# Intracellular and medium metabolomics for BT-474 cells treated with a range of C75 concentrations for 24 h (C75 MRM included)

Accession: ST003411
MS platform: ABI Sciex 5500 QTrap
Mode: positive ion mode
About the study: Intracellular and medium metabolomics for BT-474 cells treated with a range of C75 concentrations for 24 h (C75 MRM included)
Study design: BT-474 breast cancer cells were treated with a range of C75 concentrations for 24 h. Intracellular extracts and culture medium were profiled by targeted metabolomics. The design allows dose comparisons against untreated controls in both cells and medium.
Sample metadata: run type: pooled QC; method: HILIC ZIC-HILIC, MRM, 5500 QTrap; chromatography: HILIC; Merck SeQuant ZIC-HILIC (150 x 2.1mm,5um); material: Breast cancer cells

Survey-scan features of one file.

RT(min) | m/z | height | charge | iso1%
3.73 | 456.800 | 5.3e2 | - | -
4.32 | 456.800 | 4.5e4 | - | -
4.40 | 86.096 | 1.1e7 | - | -
4.43 | 69.070 | 1.1e7 | - | -
5.48 | 456.800 | 3.2e2 | - | -
6.00 | 122.027 | 3.1e6 | - | -
6.39 | 90.055 | 1.9e6 | - | -
6.93 | 76.039 | 2.2e6 | - | -
7.52 | 122.027 | 2.8e6 | - | -
9.03 | 122.027 | 1.9e6 | - | -
9.11 | 635.800 | 2.0e2 | - | -
10.32 | 60.080 | 8.8e6 | - | -
